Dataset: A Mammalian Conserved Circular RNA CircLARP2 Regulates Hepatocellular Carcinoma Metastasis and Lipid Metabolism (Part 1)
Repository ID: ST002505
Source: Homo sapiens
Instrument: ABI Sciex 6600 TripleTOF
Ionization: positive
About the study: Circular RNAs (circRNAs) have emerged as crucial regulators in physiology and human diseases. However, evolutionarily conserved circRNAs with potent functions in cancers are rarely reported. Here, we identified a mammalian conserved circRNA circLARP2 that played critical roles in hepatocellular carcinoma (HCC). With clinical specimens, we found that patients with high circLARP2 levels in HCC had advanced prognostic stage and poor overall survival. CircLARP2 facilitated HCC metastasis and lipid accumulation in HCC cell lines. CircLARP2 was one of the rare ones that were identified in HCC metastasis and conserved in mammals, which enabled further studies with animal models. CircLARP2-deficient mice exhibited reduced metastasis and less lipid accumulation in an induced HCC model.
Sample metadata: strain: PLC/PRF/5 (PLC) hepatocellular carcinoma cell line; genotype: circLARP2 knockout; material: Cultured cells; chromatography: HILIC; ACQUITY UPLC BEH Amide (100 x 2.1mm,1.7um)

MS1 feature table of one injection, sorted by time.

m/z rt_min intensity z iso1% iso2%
914.898 5.50 3.3e3 - - -
464.948 5.50 3.3e3 - - -
779.916 5.50 3.1e3 - - -
742.966 5.50 2.8e3 - - -
390.934 5.50 2.7e3 - - -
738.912 5.50 2.6e3 - - -
697.913 5.50 2.5e3 - - -
262.980 5.50 2.5e3 - - -
861.917 5.50 2.4e3 - - -
438.915 5.50 2.2e3 - - -
681.938 5.50 2.2e3 - - -
684.923 5.50 2.1e3 - - -
192.098 5.51 1.4e4 - - -
208.074 5.51 6.9e3 - - -
144.927 5.51 6.4e3 - - -
317.995 5.51 5.1e3 - - -
564.000 5.51 3.6e3 - - -
300.943 5.51 2.8e3 - - -
575.982 5.51 2.4e3 - - -
242.962 5.51 2.3e3 - - -
313.997 5.52 1.4e4 - - -
485.989 5.52 8.5e3 - - -
708.044 5.52 5.1e3 - - -
144.049 5.52 4.4e3 - - -
301.140 5.52 3.3e3 - - -
256.015 5.53 1.7e4 - - -
216.021 5.53 1.3e4 - - -
491.055 5.53 1.2e4 - - -
149.992 5.53 9.7e3 - - -
170.116 5.53 6.2e3 - - -
338.980 5.53 5.6e3 - - -
655.068 5.53 5.1e3 - - -
286.989 5.53 4.4e3 - - -
174.009 5.53 4.0e3 - - -
660.141 5.55 1.8e4 - - -
368.007 5.55 1.4e4 - - -
438.080 5.55 1.4e4 - - -
549.111 5.55 1.4e4 - - -
705.136 5.55 1.3e4 - - -
684.095 5.55 7.4e3 1 32 -
450.009 5.55 5.6e3 - - -
483.077 5.55 5.5e3 - - -
261.021 5.55 5.2e3 - - -
478.070 5.55 5.0e3 - - -
391.002 5.55 4.8e3 - - -
97.028 5.55 4.4e3 - - -
816.164 5.55 4.1e3 - - -
367.044 5.55 4.1e3 - - -
142.948 5.55 2.6e3 - - -
272.952 5.55 2.3e3 - - -
225.120 5.55 2.3e3 - - -
164.929 5.55 2.2e3 - - -
731.183 5.56 1.7e4 1 25 -
351.066 5.56 1.7e4 1 19 12
479.035 5.56 1.6e4 - - -
507.096 5.56 1.5e4 - - -
800.191 5.56 1.2e4 1 32 -
414.072 5.56 1.2e4 - - -
618.125 5.56 7.9e3 - - -
501.018 5.56 5.3e3 - - -
702.155 5.56 4.6e3 - - -
842.208 5.56 4.4e3 - - -
589.104 5.56 4.2e3 - - -
213.015 5.56 3.9e3 - - -
612.046 5.56 3.6e3 - - -
119.010 5.56 3.3e3 - - -
301.012 5.56 3.2e3 - - -
490.970 5.56 2.8e3 - - -
613.059 5.56 2.7e3 - - -
729.152 5.56 2.4e3 - - -
585.002 5.56 2.4e3 - - -
662.176 5.57 1.3e4 - - -
591.125 5.57 4.5e3 - - -
541.097 5.57 4.4e3 - - -
521.055 5.57 2.9e3 - - -
255.096 5.57 2.2e3 - - -
774.210 5.57 2.2e3 - - -
744.173 5.57 2.1e3 - - -
593.170 5.58 1.8e4 1 18 -
369.072 5.58 8.1e3 - - -
704.196 5.58 7.4e3 - - -
410.029 5.58 7.2e3 - - -
388.047 5.58 6.4e3 - - -
420.080 5.58 6.1e3 1 19 -
746.216 5.58 5.4e3 - - -
591.132 5.58 4.4e3 - - -
531.107 5.58 3.9e3 - - -
361.036 5.58 3.2e3 - - -
172.029 5.58 3.1e3 - - -
633.151 5.58 3.1e3 1 32 -
309.051 5.60 1.1e4 - - -
131.672 5.60 9.9e3 - - -
563.074 5.60 5.3e3 - - -
504.060 5.60 4.9e3 - - -
514.088 5.60 4.8e3 1 35 -
411.090 5.60 4.7e3 - - -
522.125 5.60 4.7e3 - - -
546.081 5.60 4.0e3 - - -
564.144 5.60 3.6e3 1 31 -
466.158 5.60 2.7e3 - - -
573.129 5.60 2.7e3 - - -
766.258 5.60 2.2e3 - - -
804.212 5.61 1.7e4 - - -
289.098 5.61 1.3e4 - - -
941.292 5.61 1.3e4 1 37 -
667.137 5.61 6.0e3 - - -
591.228 5.61 5.9e3 - - -
115.049 5.61 4.3e3 - - -
717.190 5.61 3.8e3 - - -
462.101 5.61 3.4e3 - - -
135.631 5.61 2.7e3 - - -
806.221 5.61 2.7e3 - - -
894.209 5.61 2.3e3 - - -
973.236 5.61 2.1e3 - - -
323.082 5.62 8.5e3 1 17 -
957.267 5.62 6.8e3 - - -
504.124 5.62 6.7e3 - - -
613.211 5.62 5.4e3 - - -
820.190 5.62 5.0e3 1 28 18
588.098 5.62 3.6e3 - - -
741.145 5.62 2.8e3 - - -
171.036 5.62 2.6e3 - - -
153.587 5.62 2.4e3 - - -
831.378 5.62 2.1e3 - - -
569.245 5.63 8.4e3 - - -
547.263 5.63 8.3e3 - - -
700.321 5.63 5.9e3 - - -
809.401 5.63 4.0e3 1 71 -
722.292 5.63 3.1e3 - - -
301.101 5.63 3.0e3 - - -
701.315 5.63 2.3e3 - - -
114.065 5.64 1.7e4 1 9 -
258.042 5.64 4.6e3 - - -
435.051 5.64 3.4e3 - - -
198.021 5.65 6.9e3 - - -
393.029 5.65 5.0e3 - - -
158.028 5.65 4.9e3 - - -
256.011 5.65 3.8e3 - - -
340.040 5.65 2.6e3 - - -
266.111 5.65 2.4e3 - - -
315.162 5.66 9.1e3 - - -
280.028 5.66 2.6e3 - - -
186.994 5.67 1.4e4 - - -
268.998 5.67 1.3e4 - - -
337.143 5.67 1.2e4 - - -
120.101 5.67 7.4e3 - - -
123.055 5.67 4.7e3 - - -
321.988 5.67 4.4e3 - - -
226.987 5.67 2.7e3 - - -
144.926 5.67 2.6e3 - - -
255.094 5.67 2.5e3 - - -
125.021 5.68 1.3e4 - - -
140.042 5.68 3.5e3 - - -
297.039 5.68 2.8e3 - - -
162.024 5.68 2.3e3 - - -
328.033 5.69 4.0e3 - - -
268.010 5.69 3.4e3 - - -
266.117 5.69 2.7e3 - - -
103.038 5.71 1.6e4 - - -
345.198 5.71 1.2e4 1 22 -
161.615 5.71 1.1e4 1 16 -
102.091 5.71 9.5e3 - - -
182.080 5.71 2.9e3 - - -
484.059 5.71 2.4e3 - - -
200.067 5.72 1.6e4 - - -
247.138 5.72 1.0e4 - - -
203.138 5.72 9.1e3 - - -
468.092 5.72 6.7e3 - - -
387.072 5.72 6.4e3 - - -
640.135 5.72 4.7e3 - - -
140.993 5.72 2.6e3 - - -
810.185 5.72 2.5e3 - - -
98.975 5.72 2.1e3 - - -
263.074 5.73 1.5e4 1 10 -
279.046 5.73 4.9e3 - - -
609.126 5.73 4.0e3 1 28 -
693.108 5.73 3.1e3 1 26 -
1041.814 5.73 2.9e3 - - -
392.212 5.73 2.4e3 - - -
369.220 5.73 2.2e3 - - -
142.047 5.74 1.7e4 1 5 -
728.184 5.74 1.3e4 1 33 -
180.003 5.74 1.1e4 1 5 9
170.115 5.74 9.6e3 - - -
869.225 5.74 5.0e3 1 35 -
458.120 5.74 3.4e3 - - -
440.086 5.74 2.6e3 - - -
171.118 5.74 2.3e3 - - -
60.080 5.74 2.3e3 - - -
710.649 5.74 2.2e3 - - -
462.082 5.75 8.5e3 1 24 -
325.134 5.75 8.0e3 1 15 -
588.147 5.75 6.4e3 1 40 11
466.168 5.75 4.7e3 1 28 -
528.106 5.75 3.8e3 1 29 -
603.125 5.75 3.3e3 - - -
230.124 5.75 3.1e3 - - -
574.121 5.75 2.7e3 - - -
744.163 5.75 2.4e3 - - -
834.149 5.75 2.2e3 1 44 -
229.117 5.75 2.2e3 - - -
750.167 5.75 2.2e3 - - -
476.132 5.76 6.5e3 1 20 -
603.120 5.76 5.5e3 - - -
330.141 5.76 4.9e3 - - -
356.121 5.76 4.2e3 1 28 -
354.073 5.76 2.9e3 - - -
396.131 5.76 2.5e3 - - -
211.106 5.76 2.3e3 - - -
389.250 5.76 2.1e3 - - -
334.137 5.77 9.0e3 - - -
321.043 5.77 6.9e3 1 18 -
166.085 5.77 5.2e3 - - -
317.109 5.77 3.6e3 - - -
596.148 5.78 7.1e3 1 58 19
375.234 5.78 6.6e3 1 20 -
84.043 5.78 5.8e3 - - -
501.147 5.78 4.3e3 1 33 -
295.099 5.78 4.3e3 - - -
182.057 5.78 3.3e3 - - -
605.147 5.78 2.5e3 - - -
737.186 5.78 2.3e3 1 29 -
485.133 5.78 2.1e3 - - -
455.107 5.79 1.9e4 1 19 -
663.340 5.79 5.3e3 1 42 -
510.149 5.79 3.6e3 1 24 -
189.003 5.79 3.5e3 - - -
685.325 5.79 3.1e3 - - -
330.044 5.79 2.8e3 - - -
314.070 5.81 1.5e4 - - -
464.107 5.81 7.6e3 1 20 -
407.160 5.81 5.2e3 - - -
323.069 5.81 5.0e3 - - -
641.356 5.81 4.5e3 1 41 -
360.110 5.81 3.6e3 - - -
420.144 5.81 3.2e3 - - -
279.106 5.81 3.1e3 - - -
152.067 5.81 3.0e3 - - -
301.085 5.81 2.8e3 - - -
369.110 5.81 2.7e3 - - -
442.123 5.81 2.7e3 - - -
432.059 5.82 1.7e4 - - -
151.047 5.82 1.6e4 1 7 -
219.072 5.82 1.1e4 - - -
213.062 5.82 6.9e3 1 12 12
582.100 5.82 6.1e3 - - -
714.138 5.82 6.1e3 1 22 -
441.058 5.82 5.9e3 - - -
98.983 5.82 4.6e3 - - -
700.091 5.82 3.5e3 - - -
591.097 5.82 3.2e3 - - -
235.045 5.82 3.1e3 - - -
574.100 5.82 2.9e3 1 29 -
448.033 5.82 2.8e3 - - -
589.072 5.82 2.5e3 - - -
723.141 5.82 2.1e3 - - -
219.070 5.83 1.1e4 - - -
185.102 5.83 1.0e4 1 10 -
920.479 5.83 9.0e3 1 44 20
476.227 5.83 6.5e3 1 22 -
307.102 5.83 3.2e3 - - -
217.116 5.83 3.2e3 - - -
345.138 5.83 2.6e3 - - -
942.459 5.83 2.5e3 1 51 -
898.497 5.84 9.2e3 1 52 17
70.065 5.84 5.3e3 - - -
187.107 5.84 5.3e3 - - -
112.074 5.84 5.2e3 - - -
307.099 5.84 4.0e3 - - -
482.726 5.84 3.5e3 2 59 -
460.743 5.84 3.4e3 - - -
985.529 5.84 3.1e3 - - -
407.132 5.84 3.1e3 - - -
471.733 5.84 2.9e3 2 53 -
176.109 5.84 2.6e3 - - -
402.082 5.86 6.9e3 1 18 -
204.122 5.86 5.0e3 - - -
261.040 5.86 3.3e3 - - -
336.067 5.86 3.0e3 - - -
359.190 5.86 2.6e3 - - -
347.093 5.86 2.5e3 - - -
528.113 5.86 2.2e3 - - -
543.122 5.86 2.1e3 - - -
399.143 5.87 1.4e4 - - -
138.066 5.87 8.6e3 - - -
288.202 5.87 5.9e3 1 21 -
776.418 5.87 4.0e3 2 89 -
250.091 5.87 2.9e3 - - -
195.975 5.87 2.9e3 - - -
246.109 5.87 2.9e3 - - -
355.156 5.87 2.3e3 1 26 -
76.038 5.88 1.5e4 - - -
256.093 5.88 8.8e3 - - -
116.070 5.88 4.7e3 - - -
274.093 5.88 4.0e3 - - -
355.151 5.88 2.3e3 1 26 -
110.071 5.89 1.3e4 - - -
90.054 5.89 1.3e4 - - -
157.060 5.89 1.2e4 1 8 -
206.053 5.89 4.0e3 - - -
72.044 5.89 3.3e3 - - -
396.183 5.89 3.2e3 - - -
205.067 5.89 2.4e3 - - -
359.238 5.89 2.1e3 - - -
436.227 5.91 5.4e3 1 31 -
111.055 5.91 4.8e3 - - -
262.144 5.91 4.8e3 - - -
240.094 5.91 3.4e3 - - -
327.085 5.91 3.4e3 - - -
400.146 5.91 3.2e3 - - -
299.098 5.91 2.7e3 - - -
160.106 5.91 2.7e3 - - -
468.127 5.91 2.5e3 - - -
284.128 5.91 2.4e3 - - -
231.145 5.92 5.0e3 - - -
601.790 5.92 3.4e3 2 72 -
685.277 5.92 3.0e3 1 36 -
257.121 5.92 2.5e3 - - -
130.086 5.92 2.4e3 - - -
365.104 5.94 1.4e4 1 16 -
381.078 5.94 1.1e4 - - -
471.203 5.94 8.8e3 1 20 -
176.091 5.94 7.4e3 1 14 -
844.060 5.94 3.5e3 - - -
843.657 5.94 2.9e3 - - -
487.177 5.94 2.8e3 - - -
839.258 5.94 2.2e3 - - -
1048.824 5.95 1.9e4 2 76 -
1054.572 5.95 1.4e4 1 23 -
1054.319 5.95 1.3e4 2 93 -
1048.574 5.95 9.0e3 2 199 -
1055.069 5.95 7.6e3 1 10 -
1054.069 5.95 6.1e3 - - -
1060.070 5.95 6.0e3 2 66 -
1059.813 5.95 5.3e3 2 104 -
194.102 5.95 3.9e3 - - -
843.859 5.95 3.8e3 - - -
266.074 5.95 3.1e3 - - -
839.462 5.95 3.0e3 - - -
369.214 5.95 2.3e3 - - -
1065.315 5.95 2.2e3 2 136 -
844.260 5.95 2.1e3 - - -
244.093 5.96 9.1e3 - - -
239.110 5.96 3.8e3 - - -
230.157 5.96 3.6e3 - - -
227.140 5.96 3.0e3 - - -
316.222 5.96 2.9e3 - - -
345.222 5.96 2.3e3 - - -
547.168 5.98 3.5e3 1 27 -
327.049 5.98 2.7e3 - - -
467.223 5.98 2.5e3 - - -
328.112 5.99 7.2e3 1 18 -
69.033 5.99 6.9e3 - - -
811.387 5.99 3.9e3 1 48 -
366.139 5.99 3.1e3 - - -
384.147 5.99 2.8e3 - - -
359.202 5.99 2.8e3 - - -
487.211 5.99 2.7e3 1 32 -
222.095 5.99 2.4e3 - - -
118.086 5.99 2.3e3 - - -
215.139 5.99 2.3e3 - - -
86.059 6.00 1.6e4 - - -
274.186 6.00 8.9e3 1 15 -
385.254 6.00 6.4e3 1 24 -
188.174 6.00 5.9e3 1 16 -
321.054 6.00 3.8e3 - - -
196.069 6.00 2.8e3 - - -
68.049 6.00 2.3e3 - - -
173.091 6.01 8.0e3 - - -
428.201 6.01 4.3e3 - - -
581.286 6.01 4.0e3 2 78 -
180.002 6.01 3.3e3 - - -
220.099 6.01 2.8e3 - - -
258.109 6.02 1.4e4 - - -
280.090 6.02 7.6e3 1 13 -
329.180 6.02 4.6e3 - - -
280.093 6.04 9.1e3 1 11 -
296.065 6.04 7.3e3 - - -
450.187 6.04 3.3e3 - - -
232.169 6.05 1.2e4 1 20 -
188.035 6.05 9.8e3 - - -
166.052 6.05 6.0e3 1 8 -
204.008 6.05 2.5e3 - - -
446.270 6.07 6.5e3 1 25 -
149.024 6.07 4.0e3 - - -
169.057 6.07 3.6e3 - - -
389.212 6.07 2.4e3 - - -
397.163 6.07 2.2e3 - - -
137.070 6.08 2.9e3 - - -
145.670 6.09 1.0e4 - - -
389.208 6.10 2.8e3 - - -
128.952 6.10 2.7e3 - - -
291.225 6.10 2.2e3 - - -
83.910 6.11 5.7e3 - - -
60.080 6.11 5.6e3 - - -
109.026 6.11 2.2e3 - - -
130.049 6.12 7.4e3 1 8 -
432.133 6.12 3.2e3 - - -
120.001 6.12 2.1e3 - - -
291.051 6.13 4.9e3 - - -
